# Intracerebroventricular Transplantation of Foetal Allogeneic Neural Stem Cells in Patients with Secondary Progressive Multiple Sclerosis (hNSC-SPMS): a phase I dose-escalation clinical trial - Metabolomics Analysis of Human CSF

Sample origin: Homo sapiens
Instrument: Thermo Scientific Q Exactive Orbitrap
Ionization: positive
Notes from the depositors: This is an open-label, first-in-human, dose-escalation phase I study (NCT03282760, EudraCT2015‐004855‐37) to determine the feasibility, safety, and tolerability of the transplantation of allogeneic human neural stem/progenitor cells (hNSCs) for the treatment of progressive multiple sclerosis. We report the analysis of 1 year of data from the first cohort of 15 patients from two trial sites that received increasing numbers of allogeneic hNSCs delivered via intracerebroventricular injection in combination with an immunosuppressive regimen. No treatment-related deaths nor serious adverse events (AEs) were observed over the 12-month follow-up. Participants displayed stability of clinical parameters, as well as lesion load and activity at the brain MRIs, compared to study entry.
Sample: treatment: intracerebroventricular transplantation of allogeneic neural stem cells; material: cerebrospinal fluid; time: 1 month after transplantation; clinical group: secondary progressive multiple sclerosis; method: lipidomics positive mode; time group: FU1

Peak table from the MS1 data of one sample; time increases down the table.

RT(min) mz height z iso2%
0.35 796.9279 6.1e5 - -
0.35 736.8884 6.0e5 - -
0.35 900.9780 5.9e5 - -
0.35 219.0829 5.7e5 - -
0.35 424.9336 5.5e5 - -
0.35 548.8384 5.4e5 - -
0.35 876.9339 5.2e5 - -
0.35 437.0496 5.1e5 - -
0.35 656.8833 4.8e5 - -
0.35 550.8357 4.7e5 - -
0.35 326.8737 4.7e5 - -
0.35 545.0182 4.6e5 - -
0.35 466.8357 4.4e5 - -
0.35 630.8414 4.4e5 - -
0.35 468.8327 4.4e5 - -
0.35 632.8387 4.3e5 - -
0.35 463.0150 4.1e5 - -
0.35 519.0529 4.1e5 - -
0.35 613.0059 4.0e5 - -
0.35 426.9052 4.0e5 - -
0.35 738.8866 3.9e5 - -
0.35 195.0877 3.9e5 - -
0.35 714.8420 3.9e5 - -
0.35 448.9992 3.9e5 - -
0.35 820.9728 3.9e5 - -
0.35 588.9400 3.7e5 - -
0.35 878.9316 3.4e5 - -
0.35 796.8460 3.2e5 - -
0.35 712.8446 3.2e5 - -
0.35 794.8487 3.2e5 - -
0.35 936.8894 3.1e5 - -
0.35 820.8905 3.1e5 - -
0.35 900.8953 3.1e5 - -
0.35 328.8707 3.0e5 - -
0.35 176.0406 3.0e5 - -
0.35 934.8923 2.9e5 - -
0.35 982.9803 2.8e5 - -
0.35 876.8499 2.8e5 - -
0.35 772.8016 2.7e5 - -
0.37 268.9982 7.3e7 1 1
0.37 186.9953 2.7e7 1 1
0.37 433.0045 2.2e7 1 2
0.37 515.0077 1.8e7 1 3
0.37 597.0105 7.9e6 1 4
0.37 351.0014 7.3e6 1 2
0.37 226.9878 5.6e6 1 -
0.37 284.9723 4.5e6 1 7
0.37 679.0134 4.3e6 1 -
0.37 538.9688 3.0e6 1 -
0.37 761.0163 2.3e6 1 -
0.37 620.9717 2.1e6 1 -
0.37 596.9276 1.6e6 1 33
0.37 448.9784 1.6e6 1 8
0.37 313.0245 1.6e6 1 -
0.37 202.9693 1.4e6 - -
0.37 702.9745 1.3e6 1 -
0.37 390.9938 1.3e6 - -
0.37 843.0192 1.2e6 - -
0.37 350.9182 1.2e6 - -
0.37 530.9817 1.2e6 - -
0.37 678.9306 1.2e6 1 27
0.37 559.0339 1.0e6 1 -
0.37 490.8801 1.0e6 - -
0.37 572.8830 9.4e5 - -
0.37 448.9531 9.1e5 - -
0.37 784.9775 8.6e5 1 -
0.37 760.9336 8.4e5 - -
0.37 477.0308 7.4e5 - -
0.37 492.8770 6.6e5 - -
0.37 472.9970 6.6e5 - -
0.37 366.9753 6.5e5 - -
0.37 308.9909 6.4e5 - -
0.37 574.8801 5.9e5 - -
0.37 842.9362 5.6e5 - -
0.37 641.0368 5.2e5 - -
0.37 434.9180 5.1e5 - -
0.37 925.0221 5.0e5 1 -
0.37 612.9841 4.8e5 - -
0.37 866.9805 4.6e5 - -
0.37 270.9121 4.5e5 - -
0.37 723.0396 4.1e5 - -
0.37 146.0189 4.1e5 - -
0.37 242.9618 4.0e5 - -
0.37 818.8925 3.9e5 - -
0.37 410.8737 3.8e5 - -
0.37 352.9150 3.5e5 - -
0.37 534.9896 3.3e5 - -
0.37 254.9828 2.8e5 - -
0.37 554.9172 2.7e5 - -
0.39 292.9594 9.5e6 1 1
0.39 456.9656 3.4e6 1 -
0.39 128.9535 3.0e6 - -
0.39 374.9625 2.7e6 1 -
0.39 339.0541 1.8e6 1 12
0.39 250.9490 1.2e6 - -
0.39 332.9520 8.1e5 - -
0.39 308.9334 7.0e5 - -
0.39 144.9848 6.4e5 - -
0.39 144.9274 6.2e5 - -
0.39 316.9206 6.2e5 - -
0.39 496.9581 6.0e5 - -
0.39 414.9550 5.7e5 - -
0.39 398.9236 4.7e5 - -
0.39 390.9105 4.7e5 - -
0.39 308.9077 4.7e5 - -
0.39 480.9270 4.4e5 - -
0.39 562.9298 4.0e5 - -
0.39 538.8859 4.0e5 - -
0.39 620.8879 3.7e5 - -
0.39 472.9139 3.7e5 - -
0.39 644.9325 3.0e5 - -
0.39 633.1497 2.7e5 1 -
0.41 263.0561 4.5e6 - -
0.41 285.0379 8.0e5 - -
0.41 264.0547 5.5e5 - -
0.41 265.0530 4.5e5 - -
0.41 265.0354 3.5e5 - -
0.41 355.0283 3.2e5 - -
0.45 575.1048 2.9e5 1 37
0.47 262.9816 3.0e5 - -
0.49 453.1668 3.2e7 1 5
0.49 473.2642 2.4e7 1 5
0.49 437.1930 2.3e7 1 4
0.49 415.2110 2.2e7 1 4
0.49 867.3703 4.3e6 1 21
0.49 432.2377 3.1e6 1 -
0.49 851.3964 1.9e6 1 18
0.49 329.0067 9.8e5 1 -
0.49 247.0038 8.2e5 1 14
0.49 281.1381 6.3e5 - -
0.49 502.3159 4.2e5 - -
0.49 460.2688 3.9e5 1 -
0.49 519.1963 3.4e5 - -
0.51 493.0128 4.4e5 1 -
0.51 411.0099 4.3e5 - -
0.60 344.9843 5.5e5 - -
0.64 413.0728 5.9e5 1 18
0.64 429.0468 2.9e5 1 25
0.69 263.0560 3.2e6 - -
0.69 285.0379 5.1e5 - -
0.69 264.0550 4.4e5 - -
0.69 265.0529 3.3e5 - -
0.69 323.0646 2.8e5 1 25
0.75 223.0635 2.4e7 1 10
0.75 337.0745 1.8e7 1 14
0.75 297.0822 8.9e6 - -
0.75 299.0615 6.4e6 - -
0.75 225.0427 5.4e6 - -
0.75 224.0625 3.0e6 1 7
0.75 353.0485 2.3e6 1 20
0.75 281.0507 2.3e6 - -
0.75 227.0219 2.2e6 - -
0.75 315.0926 2.2e6 - -
0.75 298.0815 1.7e6 - -
0.75 248.0587 1.7e6 1 10
0.75 341.1083 1.7e6 1 14
0.75 283.1209 1.5e6 - -
0.75 250.0379 1.3e6 - -
0.75 229.0012 1.3e6 - -
0.75 299.0786 1.2e6 1 4
0.75 300.0606 1.2e6 - -
0.75 332.1192 9.9e5 - -
0.75 322.0774 9.9e5 1 12
0.75 264.0900 9.4e5 - -
0.75 301.0581 8.8e5 - -
0.75 226.0418 7.9e5 1 7
0.75 285.1002 7.2e5 - -
0.75 252.0172 6.8e5 - -
0.75 227.0394 5.3e5 - -
0.75 287.0795 4.5e5 - -
0.75 207.0316 4.5e5 - -
0.75 316.0920 4.2e5 - -
0.75 359.0563 4.1e5 1 -
0.75 282.0498 4.0e5 - -
0.75 269.0689 4.0e5 - -
0.75 283.0303 3.5e5 - -
0.75 267.0896 3.4e5 - -
0.75 317.0894 3.3e5 1 -
0.75 228.0211 3.1e5 - -
0.75 283.0474 2.9e5 - -
0.81 473.2641 2.8e7 1 5
0.81 415.2110 2.4e7 1 4
0.81 453.1668 1.1e7 1 5
0.81 432.2376 3.5e6 1 4
0.81 867.3703 1.4e6 1 21
0.81 460.2688 1.0e6 1 5
0.81 851.3965 7.8e5 1 19
0.81 502.3158 7.7e5 1 7
0.81 281.1381 7.6e5 1 -
0.81 439.1993 3.7e5 - -
0.81 397.2007 2.8e5 1 -
0.88 165.0509 7.4e5 - -
0.90 225.1082 3.6e5 1 -
1.11 181.0283 2.8e5 - -
1.20 223.0635 6.6e7 1 10
1.20 297.0822 5.9e7 1 14
1.20 299.0615 3.9e7 - -
1.20 371.1008 3.4e7 1 17
1.20 389.1112 3.2e7 1 17
1.20 411.0932 2.8e7 1 17
